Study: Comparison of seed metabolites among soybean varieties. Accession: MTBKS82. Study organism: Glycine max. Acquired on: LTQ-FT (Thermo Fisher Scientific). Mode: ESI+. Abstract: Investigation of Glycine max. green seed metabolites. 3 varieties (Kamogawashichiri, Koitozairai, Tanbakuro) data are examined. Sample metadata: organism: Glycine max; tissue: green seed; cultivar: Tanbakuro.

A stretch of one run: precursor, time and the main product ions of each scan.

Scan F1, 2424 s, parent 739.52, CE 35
304.39   7 | 306.47   7 |
597.47   100 | 598.50   36 |
599.64   6

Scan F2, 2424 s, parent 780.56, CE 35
319.48   30 | 340.26   14 |
500.51   43 | 502.40   19 |
518.48   42 | 520.50   20 |
521.67   22 | 549.56   13 |
587.75   16 | 595.59   100 |
598.94   16 | 605.71   19 |
607.30   20 | 647.31   15 |
674.89   13 | 727.10   28 |
760.18   32 | 763.11   23

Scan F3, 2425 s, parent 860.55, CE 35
599.47   100 | 600.51   28

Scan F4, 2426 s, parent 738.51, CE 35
304.39   7 | 306.38   7 |
597.47   100 | 598.58   27

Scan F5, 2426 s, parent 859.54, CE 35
597.49   17 | 598.76   23 |
599.54   100 | 600.62   4

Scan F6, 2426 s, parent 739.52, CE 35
304.37   8 | 306.40   9 |
597.54   100 | 598.53   39 |
599.56   6

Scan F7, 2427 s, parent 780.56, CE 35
456.82   53 | 498.23   34 |
500.55   44 | 501.70   80 |
502.45   73 | 505.20   24 |
518.93   33 | 569.40   43 |
576.77   28 | 595.46   100 |
596.60   87 | 597.80   47 |
669.48   40 | 729.34   24 |
730.77   25 | 742.99   52 |
760.14   34 | 761.23   32

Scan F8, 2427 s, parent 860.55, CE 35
599.45   100 | 600.54   28

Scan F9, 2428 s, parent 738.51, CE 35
304.45   8 | 306.32   6 |
597.50   100 | 598.47   23

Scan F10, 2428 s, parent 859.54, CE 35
597.55   16 | 598.70   23 |
599.56   100 | 600.68   4

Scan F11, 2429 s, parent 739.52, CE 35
304.40   8 | 306.41   8 |
597.52   100 | 598.51   39 |
599.59   4

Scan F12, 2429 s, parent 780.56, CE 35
333.39   34 | 351.45   52 |
446.22   31 | 500.60   74 |
502.56   84 | 520.64   100 |
587.57   29 | 595.42   56 |
596.76   33 | 597.42   34 |
606.68   32 | 635.83   30 |
651.70   36 | 669.59   55 |
719.11   32 | 724.32   45 |
734.53   33 | 763.49   43

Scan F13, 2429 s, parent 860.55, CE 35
599.43   100 | 600.59   25

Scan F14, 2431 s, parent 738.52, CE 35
304.42   8 | 306.52   8 |
597.51   100 | 598.48   31

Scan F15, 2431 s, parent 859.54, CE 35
597.54   17 | 598.66   22 |
599.50   100 | 600.62   5

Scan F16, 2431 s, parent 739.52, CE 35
304.49   12 | 306.41   11 |
335.39   4 | 337.45   6 |
597.47   100 | 598.47   45 |
599.51   6

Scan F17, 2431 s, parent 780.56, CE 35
378.08   13 | 397.50   11 |
495.76   31 | 500.46   53 |
501.28   13 | 502.39   40 |
503.48   26 | 520.42   41 |
587.09   13 | 595.39   100 |
596.44   27 | 598.49   30 |
638.78   12 | 650.49   12 |
709.95   12 | 717.20   13 |
760.38   21 | 762.91   40

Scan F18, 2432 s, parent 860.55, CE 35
599.47   100 | 600.55   24

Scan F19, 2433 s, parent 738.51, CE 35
304.41   8 | 306.40   8 |
597.53   100 | 598.56   26

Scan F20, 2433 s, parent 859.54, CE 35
597.53   21 | 598.65   20 |
599.51   100 | 600.56   4

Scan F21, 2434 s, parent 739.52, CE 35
304.45   10 | 306.39   10 |
335.37   4 | 337.43   5 |
597.50   100 | 598.52   38 |
599.56   7

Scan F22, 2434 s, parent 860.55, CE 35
599.46   100 | 600.50   23

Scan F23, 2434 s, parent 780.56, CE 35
465.45   16 | 478.60   15 |
500.59   22 | 501.25   13 |
502.57   55 | 521.44   19 |
575.48   14 | 595.60   100 |
596.47   19 | 597.53   24 |
598.80   30 | 667.69   16 |
669.64   12 | 719.64   13 |
760.42   28 | 761.13   15 |
762.62   19 | 763.26   27

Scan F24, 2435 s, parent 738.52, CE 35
304.43   9 | 306.37   9 |
337.37   4 | 597.49   100 |
598.47   22

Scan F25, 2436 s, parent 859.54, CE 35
597.52   20 | 598.70   24 |
599.58   100

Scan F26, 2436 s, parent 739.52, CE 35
304.40   12 | 306.39   10 |
335.39   4 | 337.36   6 |
597.51   100 | 598.50   41

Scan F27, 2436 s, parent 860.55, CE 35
599.50   100 | 600.48   26

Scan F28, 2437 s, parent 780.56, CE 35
453.32   51 | 454.31   35 |
457.29   35 | 501.51   100 |
502.38   51 | 518.49   41 |
520.54   65 | 591.03   47 |
595.65   77 | 596.69   44 |
597.60   54 | 605.61   44 |
606.63   46 | 620.39   40 |
660.32   32 | 701.30   44 |
760.30   61 | 763.91   36

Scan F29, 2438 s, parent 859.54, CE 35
597.53   23 | 598.67   23 |
599.51   100

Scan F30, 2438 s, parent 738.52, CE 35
304.38   10 | 306.43   11 |
597.48   100 | 598.52   30

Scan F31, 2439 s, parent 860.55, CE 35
598.31   8 | 599.49   100 |
600.56   29

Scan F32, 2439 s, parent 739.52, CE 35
304.37   11 | 306.35   10 |
337.41   5 | 597.51   100 |
598.51   39 | 599.54   6

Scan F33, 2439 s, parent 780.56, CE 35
498.93   42 | 500.34   100 |
502.60   81 | 518.36   65 |
520.87   30 | 595.84   100 |
596.95   39 | 598.69   23 |
608.50   20 | 628.37   54 |
638.77   39 | 651.45   39 |
669.69   23 | 673.68   20 |
682.49   18 | 701.53   38 |
744.63   21 | 761.14   34

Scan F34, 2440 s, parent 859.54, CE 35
337.23   4 | 597.49   23 |
598.98   60 | 599.62   100 |
600.55   6

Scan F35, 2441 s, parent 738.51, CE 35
304.37   9 | 306.42   9 |
337.42   4 | 597.51   100 |
598.50   26

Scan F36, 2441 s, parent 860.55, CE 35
599.46   100 | 600.62   26

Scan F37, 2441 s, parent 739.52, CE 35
304.45   13 | 306.38   13 |
335.41   4 | 337.43   4 |
597.54   100 | 598.52   43 |
599.51   6

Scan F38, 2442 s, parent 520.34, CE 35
184.16   100 | 185.12   5 |
502.45   49 | 503.48   11

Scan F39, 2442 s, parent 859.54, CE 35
597.55   22 | 598.63   23 |
599.50   100 | 600.64   4

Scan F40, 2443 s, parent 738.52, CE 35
304.37   10 | 306.37   9 |
337.38   5 | 597.46   100 |
598.54   30

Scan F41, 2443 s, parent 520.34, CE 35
184.12   100 | 185.17   5 |
502.42   45 | 503.42   11

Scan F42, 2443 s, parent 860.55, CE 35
599.47   100 | 600.64   22

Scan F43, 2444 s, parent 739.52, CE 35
304.38   12 | 306.38   14 |
335.43   5 | 337.38   7 |
597.49   100 | 598.48   41 |
599.46   8

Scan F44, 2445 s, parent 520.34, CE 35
184.14   100 | 185.14   5 |
502.41   44 | 503.47   11

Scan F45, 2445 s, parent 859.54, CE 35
597.55   26 | 598.71   23 |
599.55   100

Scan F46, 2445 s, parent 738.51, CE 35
304.38   10 | 306.42   11 |
337.43   4 | 597.50   100 |
598.59   24

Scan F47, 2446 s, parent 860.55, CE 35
598.84   13 | 599.56   100 |
600.52   27

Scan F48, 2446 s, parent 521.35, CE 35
184.12   100 | 185.24   6 |
502.45   50 | 503.45   12

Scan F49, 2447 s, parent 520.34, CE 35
184.11   100 | 185.18   5 |
502.39   40 | 503.44   11

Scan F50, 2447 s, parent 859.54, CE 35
597.50   26 | 598.73   29 |
599.52   100 | 600.57   5

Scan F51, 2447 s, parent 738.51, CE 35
304.45   11 | 306.42   10 |
335.42   4 | 337.35   5 |
597.46   100 | 598.46   25

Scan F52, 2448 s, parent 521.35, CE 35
184.13   100 | 185.16   4 |
502.39   47 | 503.38   12

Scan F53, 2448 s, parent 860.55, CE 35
599.42   100 | 600.51   26

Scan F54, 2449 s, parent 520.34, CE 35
184.13   100 | 185.20   5 |
502.40   47 | 503.48   13

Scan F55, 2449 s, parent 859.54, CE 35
597.52   19 | 598.69   28 |
599.55   100 | 600.47   5

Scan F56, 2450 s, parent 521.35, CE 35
184.12   100 | 185.20   5 |
502.40   43 | 503.43   12

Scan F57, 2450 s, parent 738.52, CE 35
304.41   11 | 306.42   9 |
335.43   4 | 337.44   5 |
597.46   100 | 598.57   27

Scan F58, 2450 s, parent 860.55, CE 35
598.70   12 | 599.52   100 |
600.49   26

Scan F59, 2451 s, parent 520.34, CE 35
184.13   100 | 185.17   5 |
502.43   46 | 503.57   10

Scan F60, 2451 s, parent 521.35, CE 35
184.12   100 | 185.11   5 |
502.41   44 | 503.43   12

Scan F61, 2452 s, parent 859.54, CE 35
597.50   19 | 598.60   20 |
599.51   100 | 600.45   8

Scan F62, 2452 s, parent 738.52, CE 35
304.42   11 | 306.36   10 |
335.31   4 | 337.47   5 |
597.50   100 | 598.49   28

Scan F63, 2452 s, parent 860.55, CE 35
599.47   100 | 600.50   26

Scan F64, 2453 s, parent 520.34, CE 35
184.20   100 | 185.22   5 |
502.39   48 | 503.40   13

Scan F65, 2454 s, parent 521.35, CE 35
184.13   100 | 185.18   6 |
502.44   48 | 503.46   13

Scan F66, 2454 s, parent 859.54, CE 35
597.51   35 | 598.99   59 |
599.61   100

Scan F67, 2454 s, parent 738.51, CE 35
304.34   11 | 306.44   8 |
335.41   4 | 337.37   5 |
597.45   100 | 598.56   27

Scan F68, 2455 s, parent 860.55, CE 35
599.43   100 | 600.51   24

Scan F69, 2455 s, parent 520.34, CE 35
184.08   100 | 502.40   47 |
503.41   9

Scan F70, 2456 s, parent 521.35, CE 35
184.11   100 | 185.21   5 |
502.43   49 | 503.45   12

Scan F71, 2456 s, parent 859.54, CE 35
597.52   27 | 598.70   26 |
599.56   100

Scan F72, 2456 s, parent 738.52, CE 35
304.38   10 | 306.36   11 |
597.46   100 | 598.47   28

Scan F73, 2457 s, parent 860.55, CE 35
599.45   100 | 600.50   23

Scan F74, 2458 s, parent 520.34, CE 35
184.10   100 | 185.22   5 |
502.45   46 | 503.49   9
